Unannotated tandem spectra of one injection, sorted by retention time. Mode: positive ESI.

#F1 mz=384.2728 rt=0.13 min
73.0257; 18
88.1066; 25
100.1075; 23
121.0572; 15
130.9237; 16
157.9041; 20
175.9089; 55
217.9540; 52
227.1146; 29
227.1266; 20
255.1121; 100
288.9203; 69
323.9625; 25
367.2527; 28

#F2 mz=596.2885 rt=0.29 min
155.0631; 24
173.0724; 39
217.0964; 56
235.1078; 5
261.1213; 4
323.1530; 4
327.1284; 5
345.1383; 22
389.1609; 40
433.1874; 79
451.1958; 18
543.2162; 4
561.2269; 100
579.2376; 37

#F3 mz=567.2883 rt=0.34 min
155.0699; 31
173.0807; 28
217.1069; 50
261.1330; 9
316.1507; 6
345.1556; 7
389.1810; 20
433.2052; 41
477.2324; 17
532.2492; 6
549.7687; 15
550.2706; 6
558.7744; 14
567.2859; 100

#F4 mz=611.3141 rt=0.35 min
155.0692; 19
173.0796; 12
217.1061; 26
261.1328; 8
316.1516; 3
389.1797; 10
433.2065; 34
477.2328; 10
539.2681; 3
549.7689; 3
602.8009; 12
603.3039; 3
605.2827; 4
611.3092; 100

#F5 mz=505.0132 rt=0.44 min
151.1233; 2
172.9759; 1
187.0986; 11
285.0786; 3
395.0452; 14
505.0141; 100

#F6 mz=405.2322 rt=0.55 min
69.0361; 3
93.0723; 3
105.0710; 27
106.0749; 15
121.0653; 20
122.0685; 11
129.0546; 3
147.0659; 4
148.0695; 2
267.1237; 6
268.1262; 11
370.1742; 4
387.1774; 3
388.1835; 100

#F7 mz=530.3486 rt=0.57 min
88.1126; 3
116.1067; 5
143.1184; 5
144.1186; 4
144.1748; 100
202.2174; 7
530.3435; 91

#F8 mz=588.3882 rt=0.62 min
173.0885; 4
202.1882; 5
202.2174; 100
358.8693; 3
438.1974; 17
528.1243; 10
528.8488; 17
528.8721; 11
530.8644; 5
588.3969; 29

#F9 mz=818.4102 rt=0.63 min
119.0867; 11
135.0806; 3
155.0660; 2
281.1391; 6
387.1808; 26
404.2030; 18
415.2111; 100
432.2431; 48
801.4117; 5
818.4139; 33

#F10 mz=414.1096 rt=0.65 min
88.1139; 24
98.9859; 26
208.9539; 25
210.9505; 19
318.9244; 16
320.9198; 70
396.9290; 100
414.1142; 7

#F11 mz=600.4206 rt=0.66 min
57.0731; 4
89.0639; 9
113.1350; 6
133.0874; 21
177.1095; 22
186.2212; 38
202.2246; 8
209.0778; 4
355.0888; 5
376.2596; 8
415.2535; 100
505.1692; 19
565.2910; 7
583.4063; 25

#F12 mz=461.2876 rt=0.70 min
119.0868; 46
120.0892; 21
135.0793; 14
136.0849; 11
147.0677; 5
281.1411; 4
282.1502; 11
307.1121; 6
324.9437; 11
364.3175; 12
400.9144; 3
400.9403; 16
415.2069; 32
416.2128; 100

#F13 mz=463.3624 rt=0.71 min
59.0637; 3
88.1135; 19
272.2592; 1
326.9427; 2
342.0114; 1
376.2512; 2
376.2656; 1
402.9535; 1
428.2950; 1
430.1049; 1
446.0940; 1
446.1135; 2
463.3665; 100

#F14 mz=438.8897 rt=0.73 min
98.9838; 7
174.9756; 1
178.9790; 2
196.9520; 3
198.9515; 5
212.9456; 7
214.9595; 4
216.9573; 8
218.9474; 2
324.9127; 11
326.9095; 3
326.9284; 12
328.9347; 8
438.8909; 100

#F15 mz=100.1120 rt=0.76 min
53.0425; 4
55.0579; 100
83.0871; 77
100.1144; 87

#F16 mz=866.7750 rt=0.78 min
214.9585; 3
324.9300; 6
326.9231; 9
434.8954; 41
435.9044; 4
436.8947; 100
437.1924; 6
438.8921; 38
866.7692; 91

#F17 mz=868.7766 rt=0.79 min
214.9586; 2
216.9623; 2
324.9297; 5
326.9247; 9
328.9178; 2
434.8964; 14
435.8956; 2
436.8942; 62
437.1973; 2
438.8913; 72
440.8948; 19
868.7681; 100

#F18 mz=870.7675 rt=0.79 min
216.9587; 2
324.9278; 2
326.9267; 11
328.9190; 7
434.8928; 2
434.9031; 2
436.8920; 50
437.1878; 4
437.8958; 2
438.8920; 82
440.8914; 43
442.8766; 5
442.8952; 4
870.7692; 100

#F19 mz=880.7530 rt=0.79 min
430.8894; 9
431.8881; 5
433.8924; 6
447.9119; 3
449.9068; 4
450.8714; 96
450.9217; 3
452.8676; 100
880.7432; 35

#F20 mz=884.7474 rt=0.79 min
450.8741; 19
452.8682; 92
454.8661; 100
456.8622; 21
884.7431; 46

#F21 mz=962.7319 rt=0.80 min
264.8640; 2
268.8610; 2
358.8615; 4
360.8566; 3
526.8488; 5
528.8542; 20
530.8523; 43
532.8468; 26
532.8829; 3
534.8423; 6
698.7325; 3
790.7427; 4
902.7052; 2
962.7247; 100

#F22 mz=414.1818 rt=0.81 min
88.1136; 100
98.9852; 15
119.0845; 4
119.0926; 4
208.9545; 14
210.9468; 12
267.0436; 3
318.9222; 10
320.9187; 31
353.9461; 8
354.1545; 3
396.2290; 6
396.9218; 60
414.1833; 38

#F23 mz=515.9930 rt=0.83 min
88.0780; 6
88.1137; 100
454.8642; 4
455.8724; 17
456.8622; 3
456.8816; 2
457.8675; 2
515.9922; 25

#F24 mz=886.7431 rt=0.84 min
450.8725; 7
452.8702; 51
454.8670; 100
456.8668; 48
458.8590; 5
886.7372; 34

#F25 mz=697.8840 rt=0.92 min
172.9764; 12
282.9478; 4
284.9434; 10
320.9107; 5
358.9458; 4
360.9568; 4
394.8983; 7
604.8264; 3
604.8784; 6
635.9251; 3
637.8503; 4
680.8600; 100
697.8867; 14

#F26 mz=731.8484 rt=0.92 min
172.9765; 13
174.9734; 4
282.9445; 6
284.9419; 8
392.9145; 4
394.9105; 13
396.9094; 6
714.8224; 100
731.8484; 18

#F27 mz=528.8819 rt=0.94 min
93.0082; 22
98.9849; 58
168.9958; 28
206.9742; 27
208.9606; 30
210.9473; 39
212.9495; 29
214.9634; 32
320.9235; 37
322.9159; 100
324.9200; 100
326.9299; 20
416.9261; 33
418.9291; 77

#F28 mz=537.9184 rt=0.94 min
93.0114; 4
98.9843; 5
202.9794; 4
208.9530; 13
318.9219; 25
520.8924; 100
537.9149; 6

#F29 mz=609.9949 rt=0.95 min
88.0771; 11
88.1132; 100
230.2430; 2
609.9888; 83

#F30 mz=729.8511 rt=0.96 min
172.9764; 14
282.9453; 9
284.9431; 5
392.9145; 9
394.9118; 11
712.8234; 100
729.8484; 20

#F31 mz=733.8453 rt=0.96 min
172.9766; 10
174.9742; 5
282.9469; 3
284.9422; 8
286.9398; 3
394.9109; 7
396.9086; 10
398.9044; 3
716.8193; 100
733.8396; 26

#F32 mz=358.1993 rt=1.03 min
88.1129; 6
91.0545; 4
98.9759; 3
149.0215; 7
165.0728; 6
229.0398; 10
247.0466; 5
256.9658; 42
300.2865; 6
313.1414; 5
323.0876; 4
341.0938; 100
341.1228; 6
358.2023; 36

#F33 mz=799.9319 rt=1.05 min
88.0825; 1
88.1140; 16
272.2579; 44
273.2591; 3
274.2566; 4
274.2726; 1
542.8791; 2
799.9271; 100

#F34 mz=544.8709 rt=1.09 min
100.0778; 3
272.2586; 88
273.2618; 80
527.8768; 2
527.9014; 4
544.8704; 100

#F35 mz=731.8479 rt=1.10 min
172.9755; 11
174.9745; 4
282.9495; 5
284.9430; 6
392.9107; 4
394.9109; 10
396.9075; 6
714.8163; 100
731.8483; 18

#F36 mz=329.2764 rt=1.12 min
73.0325; 3
80.9763; 7
88.1164; 3
98.9852; 66
102.1296; 6
174.9914; 28
176.9921; 16
183.0694; 5
250.9997; 21
252.9994; 32
255.1214; 1
262.9879; 4
284.2161; 10
329.2799; 100

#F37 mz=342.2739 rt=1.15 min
59.0626; 100
88.1146; 3
301.1396; 36
342.2751; 88

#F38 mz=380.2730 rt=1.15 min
88.1128; 3
89.0586; 3
100.1101; 3
102.1283; 100
149.0237; 3
195.1197; 11
214.9530; 6
251.0470; 7
259.9388; 6
260.9598; 4
279.0945; 3
363.3197; 4

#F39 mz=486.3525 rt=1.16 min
59.0667; 1
88.1133; 39
88.1224; 7
98.9863; 1
100.1144; 9
210.9440; 3
387.1744; 3
399.2494; 1
412.9197; 14
444.2361; 1
468.9809; 16
486.3560; 100

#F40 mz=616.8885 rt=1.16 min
93.0112; 4
98.9863; 2
202.9797; 3
204.9780; 7
208.9497; 3
210.9459; 5
255.2381; 3
294.9774; 2
318.9149; 3
320.9258; 12
412.9213; 3
414.9039; 4
434.8089; 3
616.8876; 100

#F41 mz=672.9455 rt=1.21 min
59.0611; 28
672.9445; 100

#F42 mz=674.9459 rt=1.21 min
59.0628; 24
59.0857; 2
674.9381; 100

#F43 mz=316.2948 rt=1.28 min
59.0632; 100
88.1139; 6
116.0711; 4
230.2505; 3
256.9639; 3
257.2521; 5
258.2411; 13
281.2459; 7
299.2605; 12
316.2912; 54

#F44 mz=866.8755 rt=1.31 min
59.0642; 13
743.3740; 3
866.8710; 100

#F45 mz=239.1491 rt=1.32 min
59.0520; 8
59.0556; 5
77.0385; 6
105.0353; 34
105.0517; 7
127.0483; 16
137.0622; 4
152.0659; 17
160.9963; 4
163.0762; 100
169.1028; 5
170.0845; 32
180.9855; 19
197.0939; 25

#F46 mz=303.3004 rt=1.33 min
72.0470; 3
138.9654; 4
183.0300; 2
212.2417; 5
230.2492; 26
240.2325; 100
258.2414; 66
268.1825; 2
268.2311; 7
286.2355; 43
303.3019; 5

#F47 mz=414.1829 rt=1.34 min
88.1131; 100
102.1301; 22
249.8664; 9
266.1810; 18
271.1516; 18
317.3056; 18
327.0635; 10
327.0803; 7
341.1998; 13
353.9449; 20
369.1213; 34
369.1479; 7
396.9324; 27
414.1826; 65

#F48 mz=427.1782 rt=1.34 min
59.0624; 40
100.1137; 8
157.0009; 10
427.1806; 100

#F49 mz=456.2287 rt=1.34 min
88.0804; 2
88.1130; 77
208.9541; 8
318.9208; 3
320.9211; 15
356.9777; 2
438.9676; 4
439.0045; 2
456.2254; 100

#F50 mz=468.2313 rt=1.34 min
57.0692; 1
83.0873; 4
89.0568; 6
100.1128; 27
100.1173; 5
133.0877; 6
177.1124; 4
239.1466; 10
241.8827; 5
283.1796; 27
451.3531; 9
468.2303; 100

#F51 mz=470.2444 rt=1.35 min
58.0683; 3
60.0833; 2
102.1279; 97
227.9197; 7
347.9974; 3
380.8634; 3
470.2484; 100

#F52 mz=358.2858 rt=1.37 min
88.1164; 5
100.0775; 7
100.1166; 4
152.0608; 6
228.0985; 5
229.0383; 6
256.9641; 29
274.9826; 4
282.2800; 27
313.1359; 4
340.3246; 5
341.0923; 95
341.1779; 4
358.2888; 100

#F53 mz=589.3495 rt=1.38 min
88.0794; 35
88.1128; 100
100.1140; 17
101.1066; 4
250.1232; 4
490.2315; 16
529.1647; 11
529.3835; 51
545.9269; 6
572.3696; 29

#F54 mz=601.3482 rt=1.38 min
83.0881; 16
100.1127; 100
272.2581; 7
415.2527; 9

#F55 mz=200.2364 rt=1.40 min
54.9886; 5
71.9537; 5
98.9766; 100
140.0021; 25
158.9972; 5
159.0326; 9
200.2380; 48

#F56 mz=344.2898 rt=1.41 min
59.0633; 24
88.1109; 5
98.9846; 18
152.0624; 5
174.9925; 17
215.0249; 4
233.0351; 2
240.2295; 3
250.9992; 20
251.0501; 4
286.2411; 5
327.0089; 46
327.0785; 100
327.1989; 8

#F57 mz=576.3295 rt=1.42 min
88.1130; 33
133.0847; 2
177.1113; 2
233.1917; 2
277.2133; 3
283.1722; 3
413.2831; 2
464.2208; 2
479.3930; 18
496.4196; 27
502.9281; 1
559.3677; 2
559.3932; 3
576.3294; 100

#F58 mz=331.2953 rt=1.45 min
91.0561; 47
92.0567; 21
98.9848; 71
149.0217; 68
150.0262; 51
174.9916; 14
176.9893; 47
206.0903; 33
230.2535; 15
252.9992; 42
254.9955; 22
286.2400; 16
314.1460; 100
331.2990; 80

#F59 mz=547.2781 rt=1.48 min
59.0625; 8
121.0661; 3
133.0871; 5
178.1197; 3
292.2377; 2
359.2051; 6
403.2269; 6
404.2257; 3
404.2458; 2
424.9622; 2
502.2464; 8
530.3778; 38
545.5358; 2
547.2828; 100

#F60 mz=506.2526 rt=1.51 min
88.1120; 11
105.0684; 40
119.0434; 4
163.0745; 7
231.1039; 6
249.1075; 18
249.1171; 6
293.1005; 10
369.1578; 7
383.1563; 7
489.2182; 100
489.2404; 37
489.2665; 4
506.2593; 50

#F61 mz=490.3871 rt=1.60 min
88.1145; 6
100.1137; 30
213.1099; 4
227.1261; 6
231.1210; 6
245.1305; 5
285.2404; 8
299.2574; 4
327.2566; 7
391.2771; 5
454.3218; 6
455.3369; 54
473.1459; 6
490.3830; 100

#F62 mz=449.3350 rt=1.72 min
59.0629; 74
138.0900; 9
241.0074; 8
264.9987; 13
283.0117; 4
387.0029; 15
389.0213; 41
432.2865; 16
449.3327; 100

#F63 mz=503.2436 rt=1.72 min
105.0705; 29
119.0836; 25
119.0943; 7
133.0581; 4
256.9671; 20
278.8564; 27
323.2257; 19
398.9103; 6
406.3538; 19
420.9725; 7
423.3708; 7
423.4115; 7
443.0031; 27
503.2374; 100

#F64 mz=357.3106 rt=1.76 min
88.1128; 64
227.1266; 58
228.1392; 15
255.9633; 46
296.9568; 100
340.1982; 18
340.2959; 36

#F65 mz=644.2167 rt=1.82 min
133.0829; 1
177.1131; 1
221.1511; 1
282.2813; 11
283.2782; 1
284.2933; 1
403.9819; 1
420.2908; 1
459.2787; 13
532.2532; 5
584.2781; 7
608.3221; 1
627.4598; 3
644.2234; 100

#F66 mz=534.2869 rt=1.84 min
105.0716; 3
119.0495; 3
119.0865; 27
243.0989; 4
263.1301; 5
293.1003; 4
329.2891; 4
383.1711; 3
397.1688; 9
397.1999; 4
424.3327; 3
475.2691; 6
517.2554; 100
534.2941; 54

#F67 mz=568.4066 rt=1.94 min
104.1077; 2
184.0732; 12
492.3436; 8
510.3549; 100
568.4049; 14

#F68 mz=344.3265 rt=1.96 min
59.0631; 75
59.0880; 3
88.1122; 4
98.9849; 15
174.9905; 14
215.0248; 10
250.9978; 13
251.0492; 6
268.3044; 5
286.2754; 6
327.0069; 30
327.0784; 100
327.2129; 4
344.3293; 52

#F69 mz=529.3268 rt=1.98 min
104.1086; 7
162.9464; 3
184.0778; 1
240.1105; 2
316.9532; 2
327.2963; 3
433.2025; 1
445.2061; 7
492.2751; 3
492.3438; 17
499.7797; 2
499.7985; 2
500.2910; 2
529.3284; 100

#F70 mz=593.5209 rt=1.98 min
184.0690; 3
266.0538; 3
308.2576; 100
477.2899; 3
510.3527; 6
510.3672; 6
533.3473; 11
541.3160; 4
593.5241; 13

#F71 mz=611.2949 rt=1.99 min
104.1074; 7
184.0774; 3
445.1789; 2
473.2609; 2
493.2810; 4
496.7458; 3
510.3511; 17
511.3534; 3
512.3537; 2
548.3062; 2
549.3053; 17
551.3173; 4
609.3568; 2
611.2967; 100

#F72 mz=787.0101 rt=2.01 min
104.1071; 2
473.2624; 26
474.2668; 2
532.3374; 100
533.3422; 10
787.0107; 15

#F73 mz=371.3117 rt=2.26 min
59.0636; 100
88.1104; 13
88.1181; 20
89.1219; 17
111.0426; 11
123.0825; 8
129.0537; 34
135.0758; 12
203.1093; 11
281.0601; 17
310.8832; 9
313.1682; 13
354.1942; 14
355.0553; 38

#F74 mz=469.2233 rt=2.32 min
59.0622; 29
88.1149; 4
89.0607; 5
133.0858; 6
268.8836; 3
283.1745; 29
284.1816; 25
288.8463; 7
304.9019; 5
346.9285; 7
349.1258; 6
390.8977; 2
452.3658; 17
469.2246; 100

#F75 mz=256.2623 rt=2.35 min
59.0520; 6
102.0924; 6
105.0345; 12
113.9552; 19
127.0842; 5
133.0851; 7
154.9759; 28
163.0756; 30
173.1247; 5
195.9477; 6
196.0047; 15
215.0351; 5
239.1400; 60
256.2660; 100

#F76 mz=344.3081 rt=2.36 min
58.0687; 3
98.9838; 5
153.0722; 2
174.9909; 3
215.0229; 2
233.0346; 2
251.0025; 4
251.0458; 2
268.2988; 15
299.2838; 2
327.0060; 10
327.0781; 27
327.2009; 2
344.3074; 100

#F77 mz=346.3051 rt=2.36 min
58.0678; 3
88.1141; 1
98.9851; 10
174.9888; 7
175.0017; 2
176.9932; 4
250.9994; 3
252.9951; 14
256.2659; 1
268.2996; 16
270.3021; 1
329.0032; 22
329.0851; 3
346.3050; 100

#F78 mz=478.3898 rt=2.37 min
88.0762; 3
88.1135; 99
337.2103; 5
478.3833; 100

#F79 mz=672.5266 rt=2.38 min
89.0611; 2
133.0778; 1
133.0878; 4
177.1107; 4
265.1649; 1
286.2939; 2
310.3078; 1
329.3002; 2
399.2043; 1
489.3402; 1
559.0615; 1
655.4886; 18
672.5168; 100

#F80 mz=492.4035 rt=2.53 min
86.0989; 10
88.1140; 7
102.1269; 46
163.0151; 7
251.0360; 10
251.0490; 16
307.1056; 32
307.1252; 7
328.3167; 13
363.1763; 68
419.2342; 77
433.2619; 29
475.2940; 100
492.4005; 35

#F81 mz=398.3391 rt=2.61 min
59.0630; 52
88.1125; 5
102.1291; 2
256.9647; 2
269.1214; 3
276.9621; 3
337.8808; 1
337.9657; 3
338.9518; 2
353.3160; 5
363.3307; 4
381.2707; 2
381.4292; 3
398.3372; 100

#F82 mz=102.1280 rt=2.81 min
57.0743; 1
58.0691; 2
60.0481; 61
60.0845; 29
74.0987; 1
102.1296; 100

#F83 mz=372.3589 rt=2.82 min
59.0628; 95
88.1143; 9
102.1305; 5
152.0626; 4
165.0699; 4
286.3206; 5
314.3017; 14
327.0023; 6
327.1465; 3
327.1924; 6
355.1093; 50
355.1980; 4
355.2290; 3
372.3571; 100

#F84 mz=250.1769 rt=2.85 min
84.0826; 7
123.0792; 7
124.0875; 40
135.0952; 5
166.1344; 93
171.1367; 11
208.1149; 6
208.1810; 81
208.2034; 5
215.1056; 6
215.1253; 5
233.1397; 13
233.1859; 7
250.1798; 100

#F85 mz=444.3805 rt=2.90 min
59.0636; 32
102.1269; 20
121.0609; 8
133.0855; 26
165.0870; 10
175.9233; 30
209.1203; 22
233.1934; 31
277.2160; 8
315.1821; 72
324.2383; 18
427.3024; 100

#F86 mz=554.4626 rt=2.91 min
207.0323; 13
223.0639; 23
266.9998; 22
281.0528; 22
297.0833; 5
341.0192; 3
355.0708; 71
371.1008; 100
445.1205; 4
519.1259; 3
519.1455; 4
537.1470; 9
537.4316; 13
554.4634; 38

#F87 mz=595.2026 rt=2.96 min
59.0630; 20
326.8734; 1
356.0822; 1
368.8713; 5
412.9648; 4
414.9456; 11
472.8826; 5
474.8751; 1
534.8730; 2
534.8959; 2
534.9155; 6
534.9677; 1
595.2043; 100

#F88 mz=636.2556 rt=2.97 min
83.0838; 2
88.1167; 2
100.1130; 23
384.9630; 8
411.9071; 3
446.9617; 4
446.9714; 11
462.9993; 10
525.0161; 34
541.0493; 12
541.0662; 4
576.1090; 5
601.2201; 2
636.2563; 100

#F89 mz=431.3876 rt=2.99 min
88.1126; 6
89.1155; 3
100.1102; 3
102.1311; 2
147.1104; 2
149.1369; 2
226.1810; 2
228.1969; 9
244.1894; 10
271.9365; 2
293.1846; 2
311.2962; 2
312.2969; 22
431.3879; 100

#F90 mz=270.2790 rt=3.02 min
88.1161; 4
95.0877; 4
105.0688; 4
123.0822; 4
158.1510; 3
175.1473; 9
193.1545; 4
228.0932; 3
228.1931; 17
235.1138; 6
235.1350; 8
253.1150; 3
253.2124; 6
270.2805; 100

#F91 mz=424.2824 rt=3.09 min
88.1150; 8
89.0612; 14
133.0864; 22
177.1130; 5
239.1452; 100
259.9695; 10
323.2142; 9
323.2325; 30
325.2807; 19
376.2180; 12
407.2663; 30
407.3317; 44
407.3547; 9
424.2823; 34

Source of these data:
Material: lipid standards
Run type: standard
Data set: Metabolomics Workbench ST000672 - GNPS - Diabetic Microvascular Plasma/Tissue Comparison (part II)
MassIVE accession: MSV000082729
